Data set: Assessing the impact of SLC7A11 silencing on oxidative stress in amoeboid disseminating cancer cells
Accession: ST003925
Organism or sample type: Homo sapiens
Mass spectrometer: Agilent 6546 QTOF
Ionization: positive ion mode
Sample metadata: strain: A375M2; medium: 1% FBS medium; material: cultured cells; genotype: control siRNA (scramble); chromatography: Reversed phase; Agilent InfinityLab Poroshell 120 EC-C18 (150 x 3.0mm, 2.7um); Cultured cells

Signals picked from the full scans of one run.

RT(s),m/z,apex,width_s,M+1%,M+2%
715,1053.053,1.8e4,6,44,-
715,1123.253,1.7e4,9,61,-
715,1120.588,1.7e4,7,-,-
715,1123.052,1.7e4,7,-,-
715,1123.121,1.7e4,6,56,-
715,1200.063,1.7e4,5,96,-
715,1053.175,1.6e4,5,62,-
715,1122.987,1.6e4,7,-,-
715,1292.523,1.6e4,7,-,-
715,1292.446,1.5e4,5,-,-
715,1053.114,1.5e4,5,-,-
715,1123.319,1.5e4,6,51,-
715,1051.992,1.5e4,5,58,-
715,1053.238,1.5e4,7,79,-
715,1124.519,1.5e4,6,-,-
715,1203.556,1.4e4,8,-,-
715,1201.621,1.4e4,7,94,-
715,1124.781,1.4e4,5,-,-
715,1050.177,1.4e4,6,90,-
715,1122.056,1.4e4,6,-,-
715,1294.369,1.3e4,5,-,-
715,1121.520,1.2e4,9,164,-
715,1120.055,1.2e4,5,202,-
715,1199.910,1.2e4,11,187,-
715,1053.304,1.2e4,8,89,-
715,1203.199,1.2e4,7,-,-
715,1200.218,1.2e4,8,137,-
715,1052.989,1.1e4,11,-,-
715,1126.186,1.1e4,5,-,-
715,1292.368,1.1e4,4,-,-
715,988.521,1.1e4,5,-,-
715,1133.653,1.0e4,5,-,-
715,1294.137,1.0e4,5,-,-
715,1292.676,1.0e4,5,-,-
715,1052.939,1.0e4,5,-,-
715,1292.828,9.7e3,6,-,-
715,990.104,9.7e3,8,-,-
715,1200.641,9.7e3,8,-,-
715,1122.186,9.5e3,10,-,-
715,1064.105,9.4e3,5,-,-
715,1295.757,9.4e3,7,-,-
715,1295.982,9.2e3,6,-,-
715,1124.850,8.8e3,5,-,-
715,1054.426,8.8e3,7,95,-
715,1051.427,8.7e3,8,180,-
715,1054.552,8.7e3,6,86,-
715,1123.400,8.6e3,9,-,-
715,1050.737,8.5e3,14,-,-
715,988.404,8.4e3,8,-,-
715,992.404,8.3e3,6,-,-
715,1204.696,7.9e3,7,-,-
715,1128.650,7.7e3,5,-,-
715,1400.074,7.5e3,6,-,-
715,1135.055,7.5e3,6,-,-
715,1292.539,7.5e3,8,-,-
715,1052.120,7.3e3,6,-,-
715,1295.600,6.5e3,11,-,-
715,988.717,6.2e3,12,-,-
716,1200.202,2.3e4,6,-,-
716,1121.651,1.8e4,9,112,-
716,1050.300,1.7e4,6,-,-
716,1201.708,1.6e4,6,74,-
716,1050.615,1.6e4,6,-,-
716,1120.122,1.5e4,7,141,-
716,1120.657,1.3e4,10,-,-
716,1200.553,1.3e4,8,-,-
716,1122.847,1.1e4,9,150,-
716,1052.921,1.1e4,5,93,-
716,1201.486,1.0e4,4,184,-
716,1123.586,1.0e4,12,104,-
716,1121.872,1.0e4,13,-,-
716,1124.916,9.5e3,6,-,-
716,1123.203,9.4e3,10,-,-
716,1123.004,9.2e3,8,-,-
716,1050.047,8.9e3,9,163,-
716,1130.053,8.6e3,4,-,-
716,1054.621,8.4e3,10,-,-
716,1206.623,8.1e3,6,-,-
716,1292.384,7.9e3,6,-,-
717,1051.553,1.3e4,6,-,-
718,244.154,2.6e4,4,-,-
719,1130.122,6.3e3,8,-,-
721,180.928,7.2e3,26,-,-
722,279.117,8.2e3,13,-,-
722,1027.806,6.5e3,5,-,-
723,120.078,1.4e4,5,-,-
723,335.095,1.3e4,5,-,-
723,103.053,1.2e4,4,-,-
723,130.064,1.2e4,4,-,-
723,299.107,6.5e3,6,-,-
724,372.149,2.3e4,4,-,-
728,881.508,5.7e3,7,-,-
730,1041.506,5.9e3,5,-,-
732,331.205,2.1e4,12,-,-
733,1012.649,9.6e3,8,-,-
733,867.990,8.2e3,6,-,-
733,1014.320,8.1e3,12,-,-
734,328.328,2.6e4,6,-,-
734,1014.401,1.0e4,12,-,-
734,1104.623,6.4e3,8,-,-
734,1014.488,6.2e3,6,-,-
735,921.999,1.1e4,57,-,-
735,936.606,1.0e4,6,-,-
735,1012.569,9.4e3,11,-,-
735,934.759,8.4e3,7,-,-
735,934.843,8.3e3,9,-,-
735,868.131,7.4e3,8,-,-
735,1214.982,6.8e3,9,-,-
735,1012.707,6.2e3,9,-,-
735,1215.072,5.8e3,5,-,-
736,936.447,9.0e3,11,-,-
736,934.687,8.0e3,4,-,-
736,1106.524,6.7e3,11,-,-
736,1014.236,6.7e3,8,-,-
736,922.015,6.3e3,7,-,-
736,868.204,6.2e3,10,-,-
736,1012.400,6.1e3,10,135,-
736,566.840,5.8e3,12,-,-
736,869.629,5.7e3,6,-,-
737,994.654,1.3e4,5,-,-
737,906.610,9.8e3,4,-,-
737,992.496,9.3e3,6,174,-
737,906.759,9.2e3,4,-,-
737,1071.523,8.5e3,5,-,-
737,1007.399,8.3e3,5,-,-
737,906.829,8.3e3,6,-,-
737,982.145,8.1e3,5,-,-
737,1085.170,7.2e3,6,-,-
737,923.747,7.2e3,4,-,-
737,1071.618,6.8e3,8,-,-
737,934.524,6.7e3,6,-,-
737,298.867,6.0e3,10,-,-
738,916.374,1.8e4,7,-,-
738,992.740,1.7e4,8,-,-
738,851.209,1.2e4,6,-,-
738,918.140,1.2e4,6,-,-
738,918.064,1.1e4,5,-,-
738,850.995,1.1e4,7,-,-
738,1083.087,1.1e4,5,-,-
738,994.570,1.0e4,7,-,-
738,1083.170,9.8e3,8,-,-
738,982.235,9.7e3,7,-,-
738,982.401,9.4e3,5,-,-
738,994.404,9.3e3,7,109,-
738,918.295,7.7e3,4,-,-
738,850.851,7.5e3,5,-,-
738,918.452,6.5e3,5,-,-
738,1018.061,6.3e3,7,-,-
738,1005.809,5.8e3,5,-,-
739,916.454,1.9e4,6,-,-
739,992.654,1.6e4,7,92,-
739,916.526,1.4e4,7,-,-
739,916.606,1.4e4,7,-,-
739,992.484,1.2e4,8,137,-
739,916.757,1.2e4,6,-,-
739,1082.893,1.1e4,9,-,-
739,1082.801,1.1e4,6,-,-
739,916.231,1.1e4,6,-,-
739,993.070,1.0e4,5,-,-
739,916.218,1.0e4,6,-,-
739,851.136,9.9e3,6,-,-
739,906.988,9.8e3,4,-,-
739,1191.286,8.8e3,5,-,-
739,1071.442,8.8e3,6,-,-
739,851.278,8.3e3,7,-,-
739,918.215,8.3e3,6,-,-
739,918.365,7.9e3,5,-,-
739,434.840,6.9e3,25,-,-
739,1190.882,6.8e3,5,-,-
739,852.631,6.8e3,5,-,-
739,971.919,6.1e3,10,-,-
740,916.299,1.5e4,6,-,-
740,992.570,1.3e4,8,122,-
740,1082.985,1.2e4,9,-,-
740,1082.711,1.2e4,7,-,-
740,1083.073,1.0e4,9,-,-
740,982.320,9.7e3,9,-,-
740,1191.081,9.1e3,6,-,-
740,1083.264,8.7e3,7,-,-
741,377.214,2.3e4,5,-,-
741,1191.178,8.2e3,7,-,-
741,1082.622,7.1e3,11,-,-
741,917.915,6.7e3,6,-,-
744,460.286,2.1e4,4,-,-
744,482.267,1.5e4,4,-,-
744,947.750,1.3e4,19,-,-
744,1282.903,1.0e4,16,-,-
744,1141.242,1.0e4,8,-,-
744,1179.355,1.0e4,8,-,-
744,1162.572,9.1e3,13,-,-
745,931.668,2.7e4,11,-,-
745,1135.591,2.1e4,15,-,-
745,931.848,2.0e4,12,-,-
745,1304.783,1.8e4,9,-,-
745,1280.906,1.7e4,4,-,-
745,1042.324,1.7e4,11,-,-
745,930.031,1.6e4,12,-,-
745,1141.034,1.6e4,11,-,-
745,1459.901,1.5e4,13,-,-
745,1157.806,1.5e4,12,-,-
